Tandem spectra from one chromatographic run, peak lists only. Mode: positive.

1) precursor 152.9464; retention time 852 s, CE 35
55.9648 394
82.9911 359
100.8791 382
102.0214 545
107.0001 451
126.0544 719
130.0161 999

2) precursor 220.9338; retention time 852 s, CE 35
55.6786 201
56.1185 184
58.3270 150
60.3639 200
77.0303 182
88.7292 199
90.9761 999
92.2799 181
99.7973 177
106.7546 205
119.1768 172
146.5993 180
151.1717 193
158.6933 162
173.4598 715
190.2501 180
197.6167 207

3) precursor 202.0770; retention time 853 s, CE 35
74.9140 28
106.0821 36
133.0944 30
135.1653 33
142.1126 33
144.0610 31
202.0768 999

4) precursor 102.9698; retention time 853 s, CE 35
60.7156 131
67.7638 154
72.0234 128
86.0595 999
98.1380 147

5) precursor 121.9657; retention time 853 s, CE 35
62.9287 446
74.8799 334
80.0490 556
82.1184 343
84.9084 348
93.0568 569
94.0646 999
121.9653 440

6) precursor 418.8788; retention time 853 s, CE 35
71.0853 291
90.9761 315
98.0065 233
128.0021 260
149.0226 999
176.8881 256
232.9033 279
282.9034 721
349.1926 280

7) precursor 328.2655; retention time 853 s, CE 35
67.8873 153
75.0256 434
84.0068 148
89.0593 266
93.0360 446
98.9836 999
103.9569 155
108.9895 161
117.0724 347

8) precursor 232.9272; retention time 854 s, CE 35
54.0002 705
54.9548 830
97.0474 802
116.8709 914
148.8909 748
182.0622 999
197.1156 956
198.9217 859

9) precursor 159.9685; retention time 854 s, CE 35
65.0477 547
75.0255 501
80.1079 398
92.0522 999
93.0361 647
108.9320 477
141.9233 448
150.0908 477

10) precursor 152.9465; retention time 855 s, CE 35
74.0287 610
102.0214 999
106.8774 423
107.0002 782
108.0439 968
123.8957 477
130.0161 634

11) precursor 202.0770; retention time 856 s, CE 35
52.0405 35
74.9377 28
74.9405 32
84.9264 31
86.0275 35
171.1585 34
202.0768 999

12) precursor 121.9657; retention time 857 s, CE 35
62.9286 717
75.0353 462
94.0645 999
110.0902 534

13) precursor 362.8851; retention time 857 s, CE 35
63.7022 388
64.4015 347
82.9610 366
84.1722 360
88.8456 386
90.5845 384
121.4053 380
147.3277 367
147.3364 518
147.3460 626
147.3554 999
147.3644 739
147.3732 533
147.3834 369
152.5532 381
173.4576 799
209.1374 388
213.7279 381

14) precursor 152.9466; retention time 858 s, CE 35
55.9061 441
84.0111 591
102.0213 732
107.0002 999

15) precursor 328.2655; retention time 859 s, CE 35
73.0775 108
75.0257 280
89.0591 116
93.0361 446
96.1298 111
98.9836 999
117.0726 167
234.0255 126
266.8383 122

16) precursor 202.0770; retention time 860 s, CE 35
70.9552 28
92.9190 31
202.0768 999

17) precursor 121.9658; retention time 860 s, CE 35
63.0837 677
73.9756 594
78.0038 597
80.0491 905
93.0567 703
94.0645 999

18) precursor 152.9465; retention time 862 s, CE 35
60.0441 471
60.0779 468
67.9227 448
70.9959 506
89.9381 466
102.0214 837
107.0004 999
108.0438 779
122.0949 423
130.0161 844

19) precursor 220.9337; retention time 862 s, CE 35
54.6053 179
60.7878 173
69.3142 180
90.9762 999
125.2253 158
126.6767 181
130.6004 170
162.6059 176
165.1546 174
173.4565 236
173.4635 422
212.6333 187

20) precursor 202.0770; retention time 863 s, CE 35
59.9767 36
80.9813 35
123.9615 33
139.8913 36
181.9235 41
202.0768 999

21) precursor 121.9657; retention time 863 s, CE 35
60.9622 811
68.9116 875
73.9223 899
80.0491 999
93.0567 960
94.0644 880
95.1103 829

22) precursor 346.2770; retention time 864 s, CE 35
72.9817 113
75.0256 750
93.0361 987
117.0724 520
168.9213 126
183.8701 112
248.2218 117
286.2192 157
304.2292 999

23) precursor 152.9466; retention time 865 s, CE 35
65.8887 497
73.9017 403
85.0578 429
102.0214 999
107.0002 540
130.0160 929

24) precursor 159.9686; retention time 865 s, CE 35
75.0256 956
92.0522 924
93.0362 999
119.9904 548

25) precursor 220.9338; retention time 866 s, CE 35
76.0338 192
90.9761 999
116.0627 160
190.2146 156

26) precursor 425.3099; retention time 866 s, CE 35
74.0452 775
175.1307 999
225.1895 816
268.2069 978
324.0117 840
373.0492 914

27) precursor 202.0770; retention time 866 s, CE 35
75.8808 35
128.0358 37
172.8759 30
176.0886 33
194.0294 32
202.0768 999

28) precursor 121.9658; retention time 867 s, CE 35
62.0699 452
62.9287 893
65.0308 496
80.0490 589
93.0568 999
100.9360 501

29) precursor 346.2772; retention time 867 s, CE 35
75.0256 537
93.0361 705
117.0725 441
204.0115 103
239.7494 110
286.2193 122
290.3479 120
304.2289 999

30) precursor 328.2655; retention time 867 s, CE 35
75.0257 249
93.0361 581
98.9837 999
117.0724 220
296.8849 125
313.2128 120

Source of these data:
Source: Homo sapiens
Acquired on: Obitrap ID-X Tribrid
Sample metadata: material: tibial bone; decomposition stage: Fresh; time: 2-10 days (fresh, pre-placement); clinical group: deceased body donor; method: HILIC, positive ESI, metabolomics
Project: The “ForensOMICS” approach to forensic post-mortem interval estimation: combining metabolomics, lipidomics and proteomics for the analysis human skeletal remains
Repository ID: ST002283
